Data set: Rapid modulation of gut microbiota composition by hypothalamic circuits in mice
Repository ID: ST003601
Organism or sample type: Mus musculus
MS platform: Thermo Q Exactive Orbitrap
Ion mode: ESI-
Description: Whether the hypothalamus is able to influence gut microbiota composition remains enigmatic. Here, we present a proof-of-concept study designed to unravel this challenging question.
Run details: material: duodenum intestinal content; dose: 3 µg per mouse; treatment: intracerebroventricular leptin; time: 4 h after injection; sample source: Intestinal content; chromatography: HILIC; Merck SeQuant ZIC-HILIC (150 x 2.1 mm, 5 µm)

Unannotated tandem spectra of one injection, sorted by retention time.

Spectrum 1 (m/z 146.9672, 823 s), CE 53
major, over 50%: 61.988
minor, up to 15%: 67.402 / 85.556 / 106.284

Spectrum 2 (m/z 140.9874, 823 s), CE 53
major, over 50%: 51.426 / 52.622 / 57.990 / 67.626 / 96.763 / 104.896

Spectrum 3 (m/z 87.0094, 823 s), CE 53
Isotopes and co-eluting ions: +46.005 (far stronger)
major, over 50%: 54.092 / 55.015 / 57.519 / 67.262

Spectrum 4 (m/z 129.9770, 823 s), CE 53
major, over 50%: 61.988
moderate, 15 to 50%: 88.041
minor, up to 15%: 54.069 / 100.927

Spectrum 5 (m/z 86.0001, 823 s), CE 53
major, over 50%: 86.000
moderate, 15 to 50%: 84.826

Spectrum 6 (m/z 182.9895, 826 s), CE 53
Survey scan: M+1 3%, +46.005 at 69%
major, over 50%: 68.996
moderate, 15 to 50%: 112.987

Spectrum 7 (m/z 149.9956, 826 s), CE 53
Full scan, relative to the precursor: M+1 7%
major, over 50%: 71.712 / 91.991 / 142.204
moderate, 15 to 50%: 58.733 / 75.007 / 76.343 / 76.899 / 97.507

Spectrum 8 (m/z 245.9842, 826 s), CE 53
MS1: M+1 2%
major, over 50%: 61.988
minor, up to 15%: 68.996 / 69.291 / 91.990 / 92.710 / 119.233 / 174.235

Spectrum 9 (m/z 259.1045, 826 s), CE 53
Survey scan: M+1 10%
major, over 50%: 52.163 / 63.684 / 72.725 / 84.046 / 91.993 / 108.375 / 113.037 / 131.738 / 141.287 / 152.662

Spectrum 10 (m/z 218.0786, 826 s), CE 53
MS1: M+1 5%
major, over 50%: 64.105 / 71.585 / 74.025 / 113.037 / 133.655 / 134.595 / 140.749 / 202.923

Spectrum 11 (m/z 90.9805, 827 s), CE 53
major, over 50%: 58.227 / 61.415 / 66.245 / 78.102 / 81.137 / 82.745 / 84.202

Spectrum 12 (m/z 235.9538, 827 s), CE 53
major, over 50%: 61.988
minor, up to 15%: 91.988 / 91.993 / 143.146 / 175.135

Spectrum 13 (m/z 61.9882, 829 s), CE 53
major, over 50%: 61.988

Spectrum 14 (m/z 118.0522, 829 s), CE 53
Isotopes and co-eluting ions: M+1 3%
major, over 50%: 74.025
moderate, 15 to 50%: 72.009 / 91.989 / 118.053
minor, up to 15%: 55.895

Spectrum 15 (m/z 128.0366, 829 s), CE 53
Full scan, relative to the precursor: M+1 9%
major, over 50%: 128.037
minor, up to 15%: 51.193 / 61.636 / 68.964 / 69.237 / 80.150 / 109.457 / 122.430

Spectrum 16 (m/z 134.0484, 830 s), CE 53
major, over 50%: 107.038 / 134.049
moderate, 15 to 50%: 51.055 / 52.993 / 60.061 / 91.991 / 92.026 / 107.137 / 116.009

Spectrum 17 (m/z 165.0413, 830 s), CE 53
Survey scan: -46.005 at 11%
major, over 50%: 78.960
moderate, 15 to 50%: 57.989 / 91.989 / 161.167 / 165.043

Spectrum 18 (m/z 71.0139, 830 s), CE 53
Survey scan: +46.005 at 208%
major, over 50%: 71.014
minor, up to 15%: 53.003

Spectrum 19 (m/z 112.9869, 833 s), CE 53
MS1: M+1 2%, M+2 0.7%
major, over 50%: 68.996
minor, up to 15%: 112.987

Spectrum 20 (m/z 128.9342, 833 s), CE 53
major, over 50%: 84.944
moderate, 15 to 50%: 63.431 / 84.320 / 122.971
minor, up to 15%: 63.081 / 64.800 / 69.786

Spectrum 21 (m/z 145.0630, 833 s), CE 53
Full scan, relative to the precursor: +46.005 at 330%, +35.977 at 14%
major, over 50%: 57.714 / 72.227 / 80.868 / 81.865 / 89.894 / 91.992 / 113.394 / 127.436 / 127.596

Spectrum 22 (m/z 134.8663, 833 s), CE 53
major, over 50%: 92.026 / 134.867
moderate, 15 to 50%: 65.014 / 66.010 / 89.025
minor, up to 15%: 54.034 / 65.033 / 75.009 / 91.993

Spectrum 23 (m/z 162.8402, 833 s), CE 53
major, over 50%: 56.618 / 59.135 / 68.919 / 70.467 / 78.452 / 91.992 / 162.841

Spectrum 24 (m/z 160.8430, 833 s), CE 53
major, over 50%: 91.993 / 160.843
moderate, 15 to 50%: 81.506 / 98.879 / 118.592 / 142.247 / 155.379

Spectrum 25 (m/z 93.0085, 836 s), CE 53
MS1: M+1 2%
major, over 50%: 62.683 / 65.015 / 87.818

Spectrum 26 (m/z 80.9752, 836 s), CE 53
major, over 50%: 64.004

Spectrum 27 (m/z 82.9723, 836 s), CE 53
major, over 50%: 50.310 / 50.529 / 56.036 / 74.252

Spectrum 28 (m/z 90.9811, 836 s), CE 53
major, over 50%: 52.585 / 52.634 / 61.198 / 68.575 / 71.660 / 85.789 / 89.157

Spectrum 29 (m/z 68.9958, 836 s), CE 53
major, over 50%: 54.616 / 66.725

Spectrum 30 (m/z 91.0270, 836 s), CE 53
major, over 50%: 64.436 / 75.795 / 86.525 / 89.454

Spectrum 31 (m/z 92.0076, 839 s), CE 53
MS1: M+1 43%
major, over 50%: 53.838 / 64.112

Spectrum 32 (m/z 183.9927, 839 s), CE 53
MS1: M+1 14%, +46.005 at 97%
major, over 50%: 68.996
moderate, 15 to 50%: 69.999 / 113.990
minor, up to 15%: 112.988 / 167.905

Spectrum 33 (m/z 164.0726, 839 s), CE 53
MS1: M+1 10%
major, over 50%: 55.454 / 56.794 / 61.773 / 72.009 / 73.728 / 76.083 / 91.989 / 109.251

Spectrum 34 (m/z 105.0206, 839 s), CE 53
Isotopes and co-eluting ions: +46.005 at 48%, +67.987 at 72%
major, over 50%: 59.014
moderate, 15 to 50%: 105.021
minor, up to 15%: 52.837 / 60.559 / 65.419 / 71.586 / 91.992 / 97.307

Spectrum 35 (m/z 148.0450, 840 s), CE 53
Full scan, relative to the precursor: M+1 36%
major, over 50%: 63.149 / 68.503 / 77.040 / 81.608 / 96.650 / 116.157

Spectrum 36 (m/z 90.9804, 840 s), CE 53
major, over 50%: 55.598 / 59.401 / 76.842 / 77.146

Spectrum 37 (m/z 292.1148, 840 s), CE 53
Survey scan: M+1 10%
major, over 50%: 58.297 / 58.744 / 76.555 / 85.931 / 87.057 / 87.131 / 91.991 / 193.710 / 197.339

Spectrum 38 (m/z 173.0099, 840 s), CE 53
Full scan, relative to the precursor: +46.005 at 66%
major, over 50%: 51.382 / 56.819 / 63.252 / 65.832 / 80.196 / 86.703 / 87.009 / 90.259 / 109.742 / 115.005 / 116.269 / 125.002 / 159.303

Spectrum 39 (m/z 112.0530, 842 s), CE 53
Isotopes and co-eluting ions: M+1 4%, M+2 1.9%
major, over 50%: 112.053
minor, up to 15%: 54.893 / 58.979 / 91.991

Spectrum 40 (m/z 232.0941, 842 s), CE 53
major, over 50%: 99.927
moderate, 15 to 50%: 73.041 / 115.922
minor, up to 15%: 84.939 / 91.989 / 140.085 / 150.857 / 182.885

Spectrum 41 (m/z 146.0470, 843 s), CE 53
major, over 50%: 61.988
moderate, 15 to 50%: 54.228 / 55.999 / 102.057

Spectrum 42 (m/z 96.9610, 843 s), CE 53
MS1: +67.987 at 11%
major, over 50%: 78.959 / 96.961
moderate, 15 to 50%: 79.958
minor, up to 15%: 54.044 / 91.991

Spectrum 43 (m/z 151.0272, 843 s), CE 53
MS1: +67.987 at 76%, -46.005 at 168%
major, over 50%: 60.028 / 81.087 / 91.991 / 108.021

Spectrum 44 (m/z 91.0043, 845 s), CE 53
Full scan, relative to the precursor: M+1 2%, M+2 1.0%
major, over 50%: 59.372 / 84.838 / 87.874

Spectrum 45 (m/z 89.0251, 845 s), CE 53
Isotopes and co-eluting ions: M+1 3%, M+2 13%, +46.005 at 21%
major, over 50%: 89.025
minor, up to 15%: 69.995 / 71.014

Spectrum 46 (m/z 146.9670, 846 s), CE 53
major, over 50%: 61.988
minor, up to 15%: 91.992

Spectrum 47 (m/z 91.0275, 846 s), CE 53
major, over 50%: 59.081 / 59.787 / 62.182 / 67.488

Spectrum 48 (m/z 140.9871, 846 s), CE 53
major, over 50%: 52.301 / 61.554 / 66.118 / 81.940 / 88.799 / 91.991 / 93.017 / 110.227

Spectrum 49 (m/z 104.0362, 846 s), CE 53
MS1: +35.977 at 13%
major, over 50%: 74.025
moderate, 15 to 50%: 72.010 / 91.991 / 104.037

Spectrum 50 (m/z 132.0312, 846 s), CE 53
major, over 50%: 58.944 / 62.023 / 88.041 / 91.992 / 107.978

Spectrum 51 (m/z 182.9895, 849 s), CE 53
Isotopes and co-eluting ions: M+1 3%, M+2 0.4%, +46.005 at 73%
major, over 50%: 68.996
moderate, 15 to 50%: 112.987

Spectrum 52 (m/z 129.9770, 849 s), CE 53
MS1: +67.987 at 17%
major, over 50%: 61.988
minor, up to 15%: 64.929 / 88.041 / 91.991

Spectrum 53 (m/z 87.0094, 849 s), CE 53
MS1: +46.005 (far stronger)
major, over 50%: 65.604 / 67.633 / 67.757 / 79.379

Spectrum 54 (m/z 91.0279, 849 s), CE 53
major, over 50%: 55.673 / 61.541 / 67.864

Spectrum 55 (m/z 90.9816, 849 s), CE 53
major, over 50%: 52.929 / 53.568 / 59.546 / 61.413 / 83.588

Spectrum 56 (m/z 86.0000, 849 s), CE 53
major, over 50%: 86.000
moderate, 15 to 50%: 55.226 / 57.092 / 72.343

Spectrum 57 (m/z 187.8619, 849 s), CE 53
major, over 50%: 61.988 / 141.869
moderate, 15 to 50%: 91.992 / 159.880
minor, up to 15%: 54.935 / 90.901 / 164.034

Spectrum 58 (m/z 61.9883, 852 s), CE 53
major, over 50%: 61.988

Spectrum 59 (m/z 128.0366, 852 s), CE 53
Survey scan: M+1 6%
major, over 50%: 128.037
minor, up to 15%: 62.088

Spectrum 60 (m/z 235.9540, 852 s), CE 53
major, over 50%: 61.988
minor, up to 15%: 56.536 / 64.767 / 66.148 / 66.810 / 86.700 / 192.153

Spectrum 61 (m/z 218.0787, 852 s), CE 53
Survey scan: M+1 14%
major, over 50%: 73.041 / 96.010
moderate, 15 to 50%: 52.992 / 61.989 / 62.998 / 69.969 / 71.014 / 121.854

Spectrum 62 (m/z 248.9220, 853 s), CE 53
major, over 50%: 80.000 / 99.927 / 137.034 / 145.001
moderate, 15 to 50%: 61.988 / 73.069

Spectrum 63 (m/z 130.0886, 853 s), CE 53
major, over 50%: 61.988
minor, up to 15%: 60.066 / 62.938 / 77.096

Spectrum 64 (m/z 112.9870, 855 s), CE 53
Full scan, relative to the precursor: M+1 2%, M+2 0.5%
major, over 50%: 68.996
minor, up to 15%: 79.958 / 112.987

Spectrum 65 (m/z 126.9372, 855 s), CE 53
major, over 50%: 82.947
minor, up to 15%: 65.682 / 73.969 / 87.362 / 99.512 / 106.788

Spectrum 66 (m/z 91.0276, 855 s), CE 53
major, over 50%: 50.264 / 61.129 / 69.341 / 71.814 / 80.015 / 81.053

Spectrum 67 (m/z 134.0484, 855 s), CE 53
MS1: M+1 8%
major, over 50%: 107.038 / 134.049
moderate, 15 to 50%: 54.078 / 91.992

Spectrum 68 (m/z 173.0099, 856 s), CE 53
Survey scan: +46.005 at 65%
major, over 50%: 154.949
moderate, 15 to 50%: 76.970 / 121.308
minor, up to 15%: 51.077 / 62.591 / 71.821 / 95.211

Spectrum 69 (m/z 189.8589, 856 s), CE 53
major, over 50%: 61.988 / 143.867
moderate, 15 to 50%: 83.052 / 161.877 / 189.859

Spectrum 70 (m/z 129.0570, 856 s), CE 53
major, over 50%: 84.944
minor, up to 15%: 63.958 / 82.307 / 111.618

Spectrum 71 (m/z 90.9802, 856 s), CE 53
major, over 50%: 53.508 / 54.693 / 65.250

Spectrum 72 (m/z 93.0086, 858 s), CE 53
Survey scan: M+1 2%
major, over 50%: 93.010
moderate, 15 to 50%: 53.755 / 62.282 / 88.930

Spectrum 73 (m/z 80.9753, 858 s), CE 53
major, over 50%: 51.097 / 54.939 / 59.118 / 79.348

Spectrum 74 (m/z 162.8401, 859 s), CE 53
major, over 50%: 162.841
moderate, 15 to 50%: 61.988 / 83.876 / 91.993

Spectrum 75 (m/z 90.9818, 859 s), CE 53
major, over 50%: 72.860 / 77.923 / 80.599 / 84.278

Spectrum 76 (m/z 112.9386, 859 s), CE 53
major, over 50%: 68.996
minor, up to 15%: 79.958 / 112.939

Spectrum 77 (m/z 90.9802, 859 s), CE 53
major, over 50%: 60.191 / 60.727

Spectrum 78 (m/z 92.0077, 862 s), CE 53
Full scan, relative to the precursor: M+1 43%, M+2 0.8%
major, over 50%: 60.393 / 60.731 / 62.601 / 70.617 / 72.822 / 77.956 / 81.746 / 87.505

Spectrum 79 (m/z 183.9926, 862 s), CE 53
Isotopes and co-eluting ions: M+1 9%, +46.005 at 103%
major, over 50%: 68.996
moderate, 15 to 50%: 69.999 / 113.990
minor, up to 15%: 91.991

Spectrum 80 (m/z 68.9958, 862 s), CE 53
major, over 50%: 56.459 / 59.302

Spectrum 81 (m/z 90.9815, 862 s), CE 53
major, over 50%: 53.802 / 53.958 / 64.143

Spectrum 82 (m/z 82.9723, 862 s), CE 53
major, over 50%: 51.151 / 54.601 / 60.699

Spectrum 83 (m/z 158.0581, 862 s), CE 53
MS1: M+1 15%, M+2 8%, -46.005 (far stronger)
major, over 50%: 61.988 / 112.053
minor, up to 15%: 54.029 / 66.887 / 71.015 / 154.953

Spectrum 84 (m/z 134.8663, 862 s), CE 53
major, over 50%: 92.026
moderate, 15 to 50%: 65.015 / 66.010 / 89.025 / 91.992 / 134.867
minor, up to 15%: 56.899

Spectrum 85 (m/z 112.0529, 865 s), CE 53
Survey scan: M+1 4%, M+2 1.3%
major, over 50%: 112.053
minor, up to 15%: 58.030 / 91.988 / 91.993

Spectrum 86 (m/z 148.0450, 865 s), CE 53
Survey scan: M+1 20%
major, over 50%: 51.194 / 55.541 / 56.097 / 58.833 / 69.813 / 85.400 / 107.139 / 130.175 / 140.783 / 143.689

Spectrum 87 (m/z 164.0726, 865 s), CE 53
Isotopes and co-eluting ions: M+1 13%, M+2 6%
major, over 50%: 65.273 / 79.588 / 91.989 / 91.994 / 107.723 / 164.073
moderate, 15 to 50%: 73.533

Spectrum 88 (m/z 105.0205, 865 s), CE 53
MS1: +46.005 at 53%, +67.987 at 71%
major, over 50%: 59.014
moderate, 15 to 50%: 91.990 / 105.021
minor, up to 15%: 57.087 / 71.952

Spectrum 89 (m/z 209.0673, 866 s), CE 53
major, over 50%: 91.991
moderate, 15 to 50%: 50.250 / 51.190 / 54.054 / 56.799 / 58.711 / 65.507 / 77.599 / 119.487 / 172.800 / 180.323

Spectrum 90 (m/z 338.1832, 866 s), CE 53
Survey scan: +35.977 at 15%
major, over 50%: 91.990
moderate, 15 to 50%: 80.038 / 91.995 / 118.054 / 126.975

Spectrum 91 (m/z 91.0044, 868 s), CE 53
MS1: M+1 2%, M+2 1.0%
major, over 50%: 52.894 / 53.241 / 54.808 / 56.052 / 61.871 / 63.833
